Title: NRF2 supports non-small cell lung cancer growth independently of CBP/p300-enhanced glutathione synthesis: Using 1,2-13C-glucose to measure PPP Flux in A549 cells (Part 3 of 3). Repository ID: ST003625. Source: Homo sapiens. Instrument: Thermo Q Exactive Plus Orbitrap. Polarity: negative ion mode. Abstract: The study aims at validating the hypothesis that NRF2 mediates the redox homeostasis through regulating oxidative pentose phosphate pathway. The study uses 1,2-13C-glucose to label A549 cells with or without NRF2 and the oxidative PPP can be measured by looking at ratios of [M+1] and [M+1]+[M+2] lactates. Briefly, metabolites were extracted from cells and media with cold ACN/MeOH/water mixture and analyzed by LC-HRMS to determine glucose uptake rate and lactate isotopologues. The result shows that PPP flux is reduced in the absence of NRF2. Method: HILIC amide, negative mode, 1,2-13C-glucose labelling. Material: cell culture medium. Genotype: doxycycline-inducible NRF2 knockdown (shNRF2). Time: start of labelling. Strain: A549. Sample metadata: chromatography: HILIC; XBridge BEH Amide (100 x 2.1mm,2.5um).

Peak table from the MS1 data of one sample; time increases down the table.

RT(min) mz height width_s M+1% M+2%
3.05 148.051 3.7e5 1 - -
3.05 159.067 3.3e5 1 - -
3.05 133.051 2.7e5 1 - -
3.05 177.077 1.6e5 1 - -
3.05 107.024 1.5e5 1 - -
3.05 149.046 1.5e5 3 - -
3.05 134.071 1.2e5 1 - -
3.05 138.066 1.2e5 1 - -
3.06 132.056 8.3e5 1 8 -
3.06 107.035 7.2e5 1 - -
3.06 130.040 6.6e5 1 - -
3.06 145.051 5.7e5 1 - -
3.06 107.043 5.4e5 1 - -
3.06 120.056 5.3e5 1 - -
3.06 157.051 4.7e5 1 - -
3.06 92.024 4.2e5 1 - -
3.06 171.067 4.0e5 1 - -
3.06 116.024 3.8e5 1 - -
3.06 118.040 3.8e5 1 - -
3.06 105.045 3.8e5 1 - -
3.06 131.035 3.7e5 1 - -
3.06 134.035 3.5e5 1 - -
3.06 136.051 3.4e5 1 - -
3.06 121.051 3.2e5 1 - -
3.06 122.035 3.1e5 1 - -
3.06 186.078 2.8e5 1 - -
3.06 150.066 2.6e5 1 - -
3.06 147.067 2.2e5 1 - -
3.06 175.062 2.1e5 1 - -
3.06 144.056 2.1e5 2 - -
3.06 198.078 2.1e5 1 - -
3.06 146.071 1.8e5 1 - -
3.06 189.077 1.6e5 1 - -
3.06 210.078 1.6e5 1 - -
3.06 173.082 1.5e5 1 - -
3.06 187.062 1.5e5 1 - -
3.06 172.062 1.5e5 1 - -
3.06 108.019 1.5e5 2 - -
3.06 202.073 1.4e5 3 - -
3.06 162.066 1.4e5 1 - -
3.06 184.062 1.3e5 2 - -
3.06 142.040 1.3e5 1 - -
3.06 90.008 1.3e5 2 - -
3.06 89.013 1.3e5 2 - -
3.06 205.072 1.2e5 3 - -
3.06 161.082 1.2e5 1 - -
3.06 212.094 1.1e5 2 - -
3.06 161.046 1.1e5 2 - -
3.06 173.046 1.1e5 2 - -
3.06 119.024 1.1e5 1 - -
3.06 183.067 1.1e5 2 - -
3.06 200.094 1.1e5 2 - -
3.06 135.055 1.0e5 1 - -
3.06 249.100 1.4e5 5 - -
3.06 171.027 1.9e5 12 - -
3.09 134.046 1.7e5 34 - -
3.09 125.899 1.1e5 2 - -
3.10 127.000 9.3e5 5 - -
3.10 248.844 1.2e5 5 - -
3.11 88.003 1.3e5 3 - -
3.12 115.039 3.7e5 32 - -
3.13 130.086 4.6e5 1 - -
3.15 182.031 8.0e5 2 6 -
3.15 164.071 6.4e5 6 11 -
3.15 119.016 7.2e5 2 - -
3.15 91.029 9.4e5 1 - -
3.15 124.050 6.2e5 2 - -
3.15 130.040 4.8e5 1 - -
3.15 171.066 3.6e5 2 - -
3.15 122.035 3.1e5 2 - -
3.15 175.062 2.4e5 1 - -
3.15 144.056 1.8e5 3 - -
3.15 187.061 1.4e5 1 - -
3.15 146.071 1.2e5 1 - -
3.15 90.008 1.2e5 2 - -
3.18 91.029 9.9e5 3 - -
3.18 109.039 9.6e5 1 - -
3.18 124.050 6.3e5 4 5 -
3.18 132.056 5.7e5 1 - -
3.18 68.013 5.4e5 2 - -
3.18 107.035 5.0e5 1 - -
3.18 92.024 4.9e5 1 - -
3.18 145.051 4.3e5 1 - -
3.18 131.035 3.9e5 1 - -
3.18 107.043 3.8e5 1 - -
3.18 120.056 3.6e5 1 - -
3.18 136.051 3.5e5 1 - -
3.18 118.040 2.9e5 1 - -
3.18 148.051 2.8e5 1 - -
3.18 110.035 2.7e5 6 - -
3.18 134.035 2.4e5 1 - -
3.18 95.024 2.4e5 3 - -
3.18 159.067 2.2e5 1 - -
3.18 121.051 2.2e5 3 - -
3.18 150.066 2.0e5 3 - -
3.18 107.024 2.0e5 1 - -
3.18 133.051 1.9e5 1 - -
3.18 104.024 1.9e5 1 - -
3.18 90.008 1.7e5 1 - -
3.18 108.019 1.6e5 1 - -
3.18 66.008 1.6e5 2 - -
3.18 212.090 1.6e5 5 - -
3.18 138.066 1.6e5 1 - -
3.18 82.040 1.2e5 7 - -
3.18 177.077 1.2e5 4 - -
3.18 65.997 1.1e5 1 - -
3.18 108.055 1.1e5 2 - -
3.19 119.016 7.5e5 3 - -
3.19 198.078 1.4e5 3 - -
3.20 107.024 2.1e5 3 - -
3.20 147.067 1.9e5 4 - -
3.20 104.024 1.8e5 2 - -
3.21 119.016 8.0e5 4 - -
3.22 97.039 3.2e5 6 - -
3.22 134.071 1.3e5 3 - -
3.22 178.061 1.2e5 2 - -
3.22 202.073 1.1e5 2 - -
3.22 162.066 1.5e5 2 - -
3.22 210.078 1.2e5 2 - -
3.23 91.029 9.0e5 4 - -
3.23 163.062 3.6e5 3 - -
3.23 157.051 3.0e5 3 - -
3.23 105.045 2.7e5 3 - -
3.23 186.078 2.2e5 3 - -
3.23 121.040 2.1e5 4 - -
3.23 149.046 1.5e5 3 - -
3.23 189.077 1.2e5 3 - -
3.23 205.072 1.1e5 3 - -
3.23 116.933 1.4e5 20 - -
3.23 249.098 1.1e5 4 - -
3.24 128.034 5.2e5 1 8 -
3.28 242.052 9.2e5 7 - -
3.28 132.056 4.4e5 1 - -
3.28 124.050 3.4e5 3 - -
3.28 145.051 3.2e5 1 - -
3.28 130.040 2.8e5 1 - -
3.28 134.035 1.9e5 1 - -
3.28 150.066 1.2e5 1 - -
3.28 147.067 1.1e5 2 - -
3.28 107.024 1.1e5 1 - -
3.28 175.062 1.1e5 1 - -
3.29 119.034 1.8e6 27 - -
3.29 215.032 8.8e5 7 8 36
3.29 127.000 8.2e5 5 - -
3.29 119.016 7.9e5 4 - -
3.29 179.055 3.3e5 6 - -
3.29 113.023 1.3e5 8 - -
3.29 288.077 1.1e5 5 - -
3.30 131.034 3.4e5 2 - -
3.31 91.029 4.8e5 2 - -
3.32 132.056 2.3e5 1 - -
3.32 107.043 1.5e5 1 - -
3.34 313.931 4.3e5 40 - -
3.34 123.901 3.2e5 17 - -
3.34 106.040 1.6e6 1 - -
3.36 127.000 7.4e5 2 - -
3.36 124.050 2.7e5 2 - -
3.36 130.040 2.1e5 3 - -
3.36 163.062 1.9e5 3 - -
3.36 148.051 1.9e5 3 - -
3.36 134.035 1.8e5 2 - -
3.36 105.045 1.6e5 4 - -
3.36 136.050 1.4e5 2 - -
3.36 133.051 1.3e5 4 - -
3.36 125.899 1.1e5 3 - -
3.36 186.078 1.0e5 2 - -
3.36 118.040 1.2e5 3 - -
3.36 91.029 6.4e5 8 - -
3.36 109.039 4.8e5 4 7 -
3.36 107.035 2.6e5 2 - -
3.36 121.040 2.5e5 3 - -
3.36 145.051 1.8e5 4 - -
3.36 120.056 1.7e5 3 - -
3.36 122.035 1.5e5 3 - -
3.36 248.986 1.5e5 15 - -
3.37 130.086 1.1e6 5 - -
3.37 60.001 1.1e5 4 - -
3.38 61.019 1.3e5 8 - -
3.38 121.040 2.9e5 1 - -
3.38 248.847 1.2e5 5 - -
3.39 127.000 7.5e5 1 - -
3.39 134.046 2.1e5 17 - -
3.39 116.933 1.3e5 2 - -
3.39 61.971 1.2e5 4 - -
3.39 187.097 2.9e5 3 8 -
3.40 154.946 3.3e5 25 - -
3.41 195.905 2.3e5 35 - -
3.41 125.899 1.2e5 5 - -
3.42 194.905 1.6e6 37 - -
3.42 123.901 4.0e5 10 - -
3.42 121.040 3.9e5 2 11 -
3.42 129.055 3.7e5 39 - -
3.42 272.883 3.3e5 13 - -
3.42 236.953 3.2e5 43 - -
3.42 311.020 2.4e5 10 18 -
3.42 112.954 2.3e5 20 - -
3.42 116.933 1.7e5 3 - -
3.42 148.043 1.6e5 6 - -
3.42 249.101 1.2e5 8 - -
3.42 119.016 9.3e5 8 - -
